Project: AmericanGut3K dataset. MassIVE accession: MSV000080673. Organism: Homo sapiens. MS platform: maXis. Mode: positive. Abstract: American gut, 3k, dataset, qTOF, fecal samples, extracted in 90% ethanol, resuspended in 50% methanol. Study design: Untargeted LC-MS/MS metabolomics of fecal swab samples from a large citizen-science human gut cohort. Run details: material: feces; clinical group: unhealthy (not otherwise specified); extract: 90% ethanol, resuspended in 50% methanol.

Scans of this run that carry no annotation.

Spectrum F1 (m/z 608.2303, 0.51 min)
90.018 51
124.039 39
126.053 153
138.054 999
139.058 157
156.069 41
158.047 145
161.069 51
167.062 41
168.065 691
169.069 42
170.080 90
182.045 289
188.091 91
198.091 41
203.047 42
204.087 69
216.093 63
276.100 41
287.048 94
287.122 86
308.104 40
314.153 44
367.115 83
372.147 50
385.130 131
399.139 62
403.093 73
403.134 808
404.133 146
406.823 54
492.218 134
543.281 44
562.210 45
590.237 144
608.237 140

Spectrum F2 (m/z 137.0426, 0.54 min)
110.035 30
119.033 103
137.045 999

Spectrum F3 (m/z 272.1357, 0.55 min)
83.049 68
110.041 112
123.097 138
128.069 145
130.047 178
133.053 83
136.058 77
136.930 66
137.064 90
152.065 97
157.050 77
158.095 123
166.102 204
167.087 88
169.031 94
175.061 61
181.095 158
193.045 68
195.034 61
199.116 79
207.073 68
209.115 75
212.102 999
213.090 81
217.084 64
228.135 66
229.130 182
241.120 70
248.074 61
253.143 68
254.106 61
255.114 64
261.030 75
267.914 61
270.136 241
272.135 872

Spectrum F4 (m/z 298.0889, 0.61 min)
89.061 103
114.105 66
118.063 70
122.070 169
127.955 66
132.095 75
133.974 63
136.077 94
138.068 75
152.060 124
155.946 94
161.090 73
165.059 63
167.115 68
168.084 80
171.074 66
177.048 66
183.025 91
196.066 98
197.131 63
198.088 115
199.072 70
202.089 110
208.053 63
225.113 94
228.098 75
233.064 80
235.037 70
238.028 108
251.106 101
254.112 98
269.181 96
282.160 68
296.114 108
296.140 117
298.087 999

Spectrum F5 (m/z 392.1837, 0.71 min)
82.064 75
86.095 114
100.079 83
116.073 94
120.081 997
126.056 81
127.051 81
131.047 73
151.041 94
166.085 999
167.087 78
167.111 78
181.096 263
184.056 86
187.148 91
199.103 75
201.106 127
202.975 78
222.113 78
227.103 614
228.095 104
242.071 70
248.021 75
253.076 81
261.085 68
269.047 70
270.075 91
282.098 78
291.026 75
300.066 78
313.118 140
323.061 75
333.077 78
349.139 68
356.133 70
390.202 96

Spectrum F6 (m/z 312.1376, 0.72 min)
117.059 57
120.084 88
141.042 31
146.060 40
151.090 32
157.010 30
158.062 67
172.077 260
173.083 215
175.051 32
178.046 38
186.093 50
191.064 33
193.134 32
194.086 39
197.130 72
199.128 30
206.113 30
213.123 104
217.134 159
218.142 216
233.040 85
241.072 30
251.156 74
254.070 45
266.084 46
267.085 90
268.081 39
284.020 53
284.142 32
287.023 33
295.072 31
310.056 39
310.135 52
310.178 112
312.140 999

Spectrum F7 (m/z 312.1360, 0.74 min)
125.071 63
139.041 43
140.963 36
145.054 55
146.057 62
147.062 60
155.036 42
158.062 129
165.052 49
166.057 38
172.077 384
182.070 46
182.084 51
186.090 37
195.070 37
196.119 49
197.131 43
199.111 36
201.044 74
202.083 56
208.053 37
213.124 154
214.073 61
217.136 100
218.065 44
218.143 131
265.128 43
267.077 69
282.098 40
283.101 36
291.052 47
293.106 43
293.148 42
294.097 107
310.175 110
312.137 999

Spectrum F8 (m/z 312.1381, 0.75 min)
131.074 54
134.047 65
136.078 141
140.056 46
146.061 141
147.063 56
158.062 115
163.071 50
165.063 73
172.077 187
182.078 197
189.039 56
190.059 50
192.033 53
194.006 54
196.101 50
200.110 51
203.028 48
209.096 48
213.090 53
213.122 70
217.132 190
218.148 107
219.136 67
230.043 51
242.098 56
249.133 110
252.058 50
254.125 54
267.080 122
268.086 51
276.091 48
279.042 54
309.998 48
310.173 96
312.135 999

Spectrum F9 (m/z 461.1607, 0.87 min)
231.085 42
242.100 999
243.106 118
253.066 833
254.064 64
265.054 31

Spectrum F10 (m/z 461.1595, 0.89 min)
231.093 31
242.100 548
243.103 42
253.029 44
253.065 999
254.068 104
255.077 35
329.133 22
384.099 23
417.116 21
461.160 34

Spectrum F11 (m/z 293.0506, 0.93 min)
104.073 86
115.006 169
120.082 147
121.082 77
129.059 86
130.024 115
133.015 300
140.066 64
144.008 105
145.079 160
151.031 166
159.034 179
167.084 118
181.034 80
182.087 105
185.048 89
195.054 514
199.111 70
205.059 86
212.129 86
216.101 93
219.008 89
219.082 80
221.067 140
221.121 70
222.025 67
233.059 67
247.047 476
248.062 86
248.127 83
265.058 999
268.098 67
270.981 73
275.070 64
291.155 77
291.217 93

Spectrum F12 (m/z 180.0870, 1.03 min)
84.954 98
101.001 87
109.039 61
124.047 87
137.045 100
150.028 109
165.071 64
176.977 64
178.123 84
180.089 999

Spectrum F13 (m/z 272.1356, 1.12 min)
82.064 41
86.095 39
93.944 41
116.074 36
123.075 51
128.083 43
132.080 51
136.111 44
146.021 43
148.077 54
148.112 999
149.119 102
153.066 52
156.043 52
166.098 51
184.056 47
184.111 59
186.989 47
194.053 38
195.102 85
209.098 52
211.105 57
212.103 262
213.032 56
213.112 49
214.109 38
217.979 46
229.111 44
243.024 43
243.063 54
247.024 79
248.919 57
253.117 144
255.152 61
268.106 47
270.090 47

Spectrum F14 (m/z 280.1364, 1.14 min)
83.088 75
91.053 91
116.069 206
117.074 122
121.065 60
133.077 57
136.077 999
137.078 172
137.126 35
144.044 42
147.041 77
149.029 82
155.086 77
158.008 55
161.046 66
165.073 82
171.086 102
182.122 75
184.082 55
186.054 71
186.997 55
189.010 42
204.047 53
216.086 57
225.102 75
234.112 77
244.098 42
245.079 60
245.225 44
246.148 57
251.063 51
252.995 64
280.132 104

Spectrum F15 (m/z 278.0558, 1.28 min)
81.031 101
86.099 157
88.999 101
109.077 169
114.050 117
116.071 822
123.119 97
135.053 117
136.075 999
137.079 145
147.022 153
154.089 145
162.057 97
165.160 72
172.039 137
174.089 72
176.062 105
185.012 89
195.003 129
199.037 89
207.083 145
213.081 145
214.072 97
216.069 72
222.007 81
229.072 89
235.086 113
235.977 81
241.084 85
241.132 137
243.113 85
251.181 101
256.059 97
263.094 64
270.051 101
278.057 318

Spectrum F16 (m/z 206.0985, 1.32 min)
117.056 34
118.064 106
130.067 36
132.077 47
143.066 36
144.082 144
146.059 390
147.065 37
159.095 77
170.062 54
188.071 999
189.073 97
206.099 26

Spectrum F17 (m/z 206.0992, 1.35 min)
115.052 38
116.059 23
117.071 34
118.066 116
132.082 50
143.073 60
144.080 161
146.059 488
147.061 20
159.093 92
160.073 23
170.058 36
188.070 999
189.036 22
189.072 156
204.023 25
206.103 21

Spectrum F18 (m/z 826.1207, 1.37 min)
81.035 54
118.065 42
144.081 47
188.070 141
189.073 58
205.097 112
206.103 89
209.088 51
246.924 56
256.939 56
307.097 42
313.125 58
352.063 54
393.919 43
401.016 42
421.966 43
455.941 43
455.995 45
476.005 42
486.096 45
494.104 63
524.950 42
538.975 63
540.013 78
558.292 49
580.093 52
616.989 51
622.029 999
623.038 182
624.024 45
685.994 43
694.604 43
695.190 51
715.975 54
735.385 56
746.663 42

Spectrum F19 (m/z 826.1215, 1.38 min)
144.082 40
152.975 46
157.094 46
188.072 252
189.079 41
205.099 241
206.107 67
225.047 37
227.080 38
227.120 47
229.950 44
245.932 44
289.944 47
297.013 53
324.039 47
330.978 38
353.959 38
380.467 40
391.974 52
420.163 40
440.047 64
456.020 66
510.074 38
539.930 46
540.005 64
558.014 49
589.869 46
610.055 41
621.971 49
622.027 999
623.015 108
644.080 38
677.957 67
725.041 40
729.108 46
787.168 40

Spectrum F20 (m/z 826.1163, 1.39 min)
146.061 126
175.153 56
188.068 137
189.076 99
190.976 54
205.102 279
205.159 61
208.132 51
249.061 67
265.009 38
282.118 46
311.948 45
351.957 40
357.998 51
362.016 54
373.965 59
410.066 41
417.269 45
437.076 51
469.023 40
471.138 46
473.149 57
477.986 59
480.548 78
496.000 83
539.997 40
558.007 59
558.783 64
567.115 48
582.604 43
586.932 46
613.985 41
621.950 59
622.031 999
623.033 186
720.137 40

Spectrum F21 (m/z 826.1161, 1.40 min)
146.058 32
183.980 39
188.069 159
205.097 233
207.097 38
249.049 27
263.951 41
291.938 90
298.115 33
322.245 29
329.965 33
331.969 37
343.186 27
393.975 88
406.095 33
410.019 36
455.982 107
458.107 31
465.033 27
474.016 26
496.000 29
539.998 72
558.010 100
558.353 34
578.130 37
593.163 29
598.079 44
622.028 999
623.036 100
625.125 31
644.004 27
666.188 34
676.903 31
705.615 50
730.568 29
734.003 46

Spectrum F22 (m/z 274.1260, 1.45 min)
100.077 90
113.019 73
129.100 102
133.058 58
134.095 70
139.038 55
140.923 67
148.077 79
169.096 84
185.017 87
200.077 64
203.060 105
210.077 58
213.027 73
226.057 50
227.096 70
245.026 96
250.965 70
256.044 84
256.119 82
258.034 96
259.063 102
261.035 52
264.027 108
274.125 999

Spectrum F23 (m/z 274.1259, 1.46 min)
88.039 97
114.093 60
126.092 60
141.101 108
159.115 91
169.140 148
173.048 63
178.902 68
181.121 74
196.076 80
200.093 80
208.989 48
214.091 117
218.994 85
220.976 102
227.034 63
228.743 91
231.115 63
245.035 168
255.048 94
259.115 100
274.125 999

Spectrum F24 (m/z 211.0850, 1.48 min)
140.925 81
150.076 88
154.070 50
163.013 58
168.067 65
178.046 70
180.231 101
182.083 78
182.846 43
183.082 55
193.100 63
194.086 116
195.116 73
196.059 101
197.067 58
198.007 108
211.086 999

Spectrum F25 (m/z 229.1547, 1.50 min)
86.096 258
98.057 32
100.048 62
116.069 999
117.072 51
117.964 34
146.928 31
148.121 37
152.950 28
156.032 32
161.050 32
165.055 42
165.084 45
166.063 38
166.094 26
185.080 37
199.096 43
208.005 27
210.965 59
216.047 29
226.906 27
229.153 633

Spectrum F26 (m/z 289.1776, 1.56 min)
99.116 111
113.104 55
174.074 58
176.059 70
194.906 64
208.247 50
210.054 67
211.763 79
228.093 82
230.096 76
239.037 47
239.082 73
242.098 52
243.046 90
245.035 143
246.928 67
260.064 96
270.114 55
272.124 70
278.063 93
289.177 999

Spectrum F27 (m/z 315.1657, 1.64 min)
98.882 68
116.076 147
120.008 66
125.094 66
130.048 71
131.076 71
136.077 50
139.057 74
154.008 68
164.089 79
168.068 68
174.144 74
187.104 79
189.123 60
190.034 76
196.960 105
201.120 124
214.105 60
251.016 66
251.086 55
266.167 53
267.095 82
274.152 42
276.872 95
291.146 100
296.113 124
296.139 74
297.152 76
299.254 50
309.016 47
313.099 95
313.197 121
315.166 999

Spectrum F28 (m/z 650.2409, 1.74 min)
109.025 94
126.054 210
136.037 147
138.056 249
140.039 116
150.054 802
152.073 130
163.096 80
165.099 83
168.069 368
169.048 83
175.083 105
182.044 863
183.038 97
206.101 138
210.075 529
228.086 271
233.068 199
329.131 210
329.334 102
390.969 108
427.126 113
428.137 160
433.165 86
445.148 999
447.157 100
451.200 91
518.189 100
530.989 83
534.233 246
535.233 122
602.501 86
614.232 83
632.222 155
646.290 86
650.241 332

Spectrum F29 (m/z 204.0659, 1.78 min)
115.055 67
130.025 89
130.061 51
132.103 105
158.060 321
159.064 109
160.113 78
161.025 62
176.069 444
177.072 56
180.055 78
185.139 80
186.051 76
186.076 40
187.057 71
204.067 999

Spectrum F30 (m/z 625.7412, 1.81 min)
212.915 52
227.926 32
228.974 26
229.922 26
232.920 25
243.940 36
244.927 43
245.936 155
246.920 32
247.932 108
267.939 39
269.935 55
274.934 60
276.099 28
285.951 66
287.950 48
289.941 84
290.925 76
309.953 46
329.957 53
331.952 77
333.952 29
351.961 53
393.968 88
413.978 37
415.971 29
455.993 63
475.993 64
477.989 93
478.993 37
540.006 129
558.023 78
559.016 29
622.028 999
623.032 712
624.037 134
